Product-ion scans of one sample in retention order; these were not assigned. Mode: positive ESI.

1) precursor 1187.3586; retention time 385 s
strong (>30%): 758.5635 784.5812 785.5887 806.5581 808.5789 809.5800 1187.3445
medium (5-30%): 184.0733 746.5743 747.5749 759.5598 780.5496 781.5547 782.5585 807.5599 810.5903 830.5673 831.5676

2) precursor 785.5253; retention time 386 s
strong (>30%): 184.0732 185.0757
medium (5-30%): 125.0004 184.9630 783.0662
weak (<5%): 523.3554

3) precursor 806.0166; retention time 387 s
strong (>30%): 184.0731 623.4964 747.4920 747.5649 784.5797 785.5862
medium (5-30%): 185.0774 601.5201 786.5861

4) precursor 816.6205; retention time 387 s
strong (>30%): 758.5639
medium (5-30%): 184.0735 816.6110

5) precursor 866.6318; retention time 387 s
strong (>30%): 808.5802
medium (5-30%): 184.0730 866.6273

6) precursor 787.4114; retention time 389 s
strong (>30%): 184.0742 185.0770 186.0784
medium (5-30%): 785.0617
weak (<5%): 784.5883

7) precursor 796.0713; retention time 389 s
strong (>30%): 184.0732 784.5762 785.5837
medium (5-30%): 579.5321 580.5310 623.4993 624.5025 747.4948 748.4916 790.5692 796.0753
weak (<5%): 786.5709

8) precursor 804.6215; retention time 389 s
strong (>30%): 184.0731 746.5616 784.5804
medium (5-30%): 783.5634 785.5856
weak (<5%): 621.4794 745.4766

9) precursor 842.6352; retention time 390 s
strong (>30%): 784.5799
medium (5-30%): 184.0741 842.6334

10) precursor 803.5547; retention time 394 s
strong (>30%): 803.5574
medium (5-30%): 184.0741 478.3291 528.3387
weak (<5%): 185.0753 502.3287 504.3433 528.3636 601.5029 675.4266 744.5578 745.5808 766.5753 782.5640 782.6005 784.5848 785.5947 796.5676

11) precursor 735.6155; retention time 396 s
strong (>30%): 184.0736 185.0762
medium (5-30%): 125.0002 733.2120

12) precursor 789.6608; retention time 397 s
strong (>30%): 184.0736 731.6027
medium (5-30%): 730.4861
weak (<5%): 784.5799

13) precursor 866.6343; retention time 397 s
strong (>30%): 808.5804
medium (5-30%): 184.0733 866.6273

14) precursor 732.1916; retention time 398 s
strong (>30%): 184.0741
medium (5-30%): 185.0768 714.5907
weak (<5%): 125.0004

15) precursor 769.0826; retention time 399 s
strong (>30%): 184.0742
medium (5-30%): 185.0771
weak (<5%): 125.0004

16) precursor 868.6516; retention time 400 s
strong (>30%): 810.5960
medium (5-30%): 184.0738 868.6472

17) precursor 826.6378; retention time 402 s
strong (>30%): 768.5869
medium (5-30%): 184.0729 826.6346

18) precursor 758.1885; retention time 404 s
strong (>30%): 184.0739
medium (5-30%): 185.0766

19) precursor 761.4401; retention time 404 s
strong (>30%): 184.0737 185.0759
medium (5-30%): 125.0010 184.8512 184.9633 497.3427 759.1473
weak (<5%): 86.0982

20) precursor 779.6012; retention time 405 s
strong (>30%): 478.3267 504.3406 577.5144 651.4362 720.5231 760.5797
medium (5-30%): 184.0724 491.3002 505.3581 596.5345 638.4251 638.9402 666.2872 739.4281 739.4571 761.5897 772.5085 777.0545

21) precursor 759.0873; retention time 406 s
strong (>30%): 184.0750
medium (5-30%): 185.0777

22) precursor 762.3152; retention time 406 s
strong (>30%): 184.0750 185.0777
medium (5-30%): 125.0017 186.0792 760.1439

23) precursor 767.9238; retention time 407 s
strong (>30%): 184.0745
medium (5-30%): 626.5236 627.5281 758.5649 760.5803

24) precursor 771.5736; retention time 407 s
strong (>30%): 184.0747 760.5813
medium (5-30%): 185.0774 599.4978 723.4930 761.5895

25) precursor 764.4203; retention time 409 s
strong (>30%): 184.0735 185.0760 186.0782 579.5308
medium (5-30%): 187.0794 623.5229 760.5788

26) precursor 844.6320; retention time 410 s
strong (>30%): 786.5973
medium (5-30%): 184.0737 844.6424

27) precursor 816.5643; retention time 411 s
strong (>30%): 184.0715 757.5004 757.5297 758.5740
medium (5-30%): 185.0747 506.3503 611.5353 627.5432 631.5544 633.5067 633.5458 757.5724 758.5361 758.6085 759.5466 760.5445 787.6071 810.5938

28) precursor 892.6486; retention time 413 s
strong (>30%): 834.5945
medium (5-30%): 184.0740 892.6553

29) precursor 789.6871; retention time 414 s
strong (>30%): 184.0736 185.0764 186.0778
medium (5-30%): 187.0802 787.0749
weak (<5%): 786.5950

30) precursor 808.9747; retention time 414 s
strong (>30%): 184.0727 625.5130 749.4991 787.5987 788.6013 789.6039
medium (5-30%): 146.9817 185.0769 603.5332 626.5171 750.5081 786.6053 790.6121

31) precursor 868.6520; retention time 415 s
strong (>30%): 810.5960
medium (5-30%): 184.0722 868.6467

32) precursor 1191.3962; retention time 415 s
strong (>30%): 786.5972 810.5975
medium (5-30%): 184.0726 787.5969 808.5765 809.5739 811.5999 1191.3875

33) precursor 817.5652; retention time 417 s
strong (>30%): 817.5739
medium (5-30%): 502.3300 506.3570 526.3273 759.5724
weak (<5%): 184.0733 506.2944 603.5145 603.5567 632.5540 634.5245 651.5398 675.4343 675.9310 758.4941 758.5239 789.4801 810.5889

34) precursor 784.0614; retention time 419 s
strong (>30%): 184.0734
medium (5-30%): 185.0757

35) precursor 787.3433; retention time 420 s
strong (>30%): 184.0732 185.0756
medium (5-30%): 125.0002 184.9631 785.0763
weak (<5%): 525.3690

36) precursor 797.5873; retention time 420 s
strong (>30%): 184.0734 786.5965
medium (5-30%): 185.0763 625.5146 749.5079 787.6063

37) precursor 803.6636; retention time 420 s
strong (>30%): 803.6567
medium (5-30%): 184.0723 745.5906
weak (<5%): 185.0744 743.5744 744.5880 785.6577 786.6044

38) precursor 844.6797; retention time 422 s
strong (>30%): 786.5959
medium (5-30%): 184.0742

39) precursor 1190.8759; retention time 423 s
strong (>30%): 786.5964 787.6006 808.5822 809.5843
medium (5-30%): 184.0726 259.1680 774.5988 775.5994 788.6119 810.5894 812.6075 813.6110 1117.6959 1173.7517
weak (<5%): 811.5980

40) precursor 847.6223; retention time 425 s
strong (>30%): 184.0727 789.6033
medium (5-30%): 185.0774 760.5650 760.6017 788.5915 788.6224 844.9595
weak (<5%): 786.5849

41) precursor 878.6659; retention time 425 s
strong (>30%): 820.6143
medium (5-30%): 184.0736 818.5654 878.6689

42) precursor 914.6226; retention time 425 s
strong (>30%): 720.5832
medium (5-30%): 184.0746 815.6126

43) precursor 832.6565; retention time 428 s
strong (>30%): 774.5932 812.6133
medium (5-30%): 184.0731 506.3593 528.3420 649.5136 773.5048 813.6184
weak (<5%): 507.3619

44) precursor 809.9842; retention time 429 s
strong (>30%): 184.0734
medium (5-30%): 750.5070 788.6046
weak (<5%): 125.0007 626.5150 782.6075

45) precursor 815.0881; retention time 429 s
strong (>30%): 184.0742
medium (5-30%): 185.0770 186.0784

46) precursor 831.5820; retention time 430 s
strong (>30%): 831.5837
medium (5-30%): 184.0736 506.3558 528.3420 773.6207
weak (<5%): 185.0769 507.3594 629.5448 648.5628 689.4490 690.2786 772.5391 772.5687 772.6044 791.5128 812.6038 812.6314 828.5590

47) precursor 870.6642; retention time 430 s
strong (>30%): 812.6105
medium (5-30%): 184.0743 870.6639

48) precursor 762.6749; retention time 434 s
strong (>30%): 184.0739
medium (5-30%): 125.0007 760.1524
weak (<5%): 510.3541

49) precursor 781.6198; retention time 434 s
strong (>30%): 722.5389 781.6117
medium (5-30%): 598.5482

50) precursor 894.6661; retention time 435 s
strong (>30%): 836.6066
medium (5-30%): 184.0738

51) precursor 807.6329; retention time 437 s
strong (>30%): 807.6290
medium (5-30%): 624.5659 748.5566
weak (<5%): 184.0738 579.5333

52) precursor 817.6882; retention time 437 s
strong (>30%): 759.6306
medium (5-30%): 184.0730
weak (<5%): 761.5826

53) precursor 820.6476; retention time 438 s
strong (>30%): 762.5965
medium (5-30%): 184.0737

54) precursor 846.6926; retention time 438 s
strong (>30%): 788.6092
medium (5-30%): 184.0736

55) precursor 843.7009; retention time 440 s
strong (>30%): 785.6491
medium (5-30%): 184.0734 843.7003

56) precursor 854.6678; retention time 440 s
strong (>30%): 796.6169
medium (5-30%): 184.0726 854.6680

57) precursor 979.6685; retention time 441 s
strong (>30%): 785.6481
medium (5-30%): 184.0727 979.6762

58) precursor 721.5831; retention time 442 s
strong (>30%): 580.5341
medium (5-30%): 579.5314

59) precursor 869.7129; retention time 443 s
strong (>30%): 811.6626
medium (5-30%): 184.0732 869.7103

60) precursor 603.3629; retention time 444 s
strong (>30%): 369.3486 370.3583 568.4678 585.5912
medium (5-30%): 195.0355 262.2440 365.3425 370.3678

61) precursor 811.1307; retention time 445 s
strong (>30%): 184.0735
medium (5-30%): 793.6535 809.0648

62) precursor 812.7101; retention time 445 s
strong (>30%): 184.0736 185.0763
medium (5-30%): 125.0002 794.6587 810.0558

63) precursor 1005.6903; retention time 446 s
strong (>30%): 811.6627
medium (5-30%): 184.0734 811.5849 1005.6893

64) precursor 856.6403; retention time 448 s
strong (>30%): 798.6315 856.6415
medium (5-30%): 184.0731 796.6332

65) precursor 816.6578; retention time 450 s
strong (>30%): 184.0736 758.5646
medium (5-30%): 185.0764 186.0780 814.0115

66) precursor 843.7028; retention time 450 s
strong (>30%): 785.6411
medium (5-30%): 184.0731 787.6035

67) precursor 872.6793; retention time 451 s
strong (>30%): 814.6285
medium (5-30%): 184.0739 872.6730

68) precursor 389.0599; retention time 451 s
strong (>30%): 195.0367
medium (5-30%): 116.9689 371.0539 389.0641

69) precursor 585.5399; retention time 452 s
strong (>30%): 550.4894
medium (5-30%): 285.2421 286.2458 311.2584 312.2604 313.2744 314.2775 339.2904 340.2917 568.4994

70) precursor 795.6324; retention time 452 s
strong (>30%): 795.6295
medium (5-30%): 612.5664 736.5572

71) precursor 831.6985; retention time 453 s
strong (>30%): 184.0739 773.6481 831.6870

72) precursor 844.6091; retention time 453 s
strong (>30%): 786.5971
medium (5-30%): 184.0740 785.5443

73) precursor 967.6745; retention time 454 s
strong (>30%): 773.6451
medium (5-30%): 184.0734 967.6729

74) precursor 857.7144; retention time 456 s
strong (>30%): 799.6622
medium (5-30%): 184.0736 857.7054

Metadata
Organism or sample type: Homo sapiens
Material: blood plasma
Method: QTOF positive mode
Treatment: electroconvulsive therapy
Clinical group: treatment-resistant depression
Time: baseline before first ECT
Study: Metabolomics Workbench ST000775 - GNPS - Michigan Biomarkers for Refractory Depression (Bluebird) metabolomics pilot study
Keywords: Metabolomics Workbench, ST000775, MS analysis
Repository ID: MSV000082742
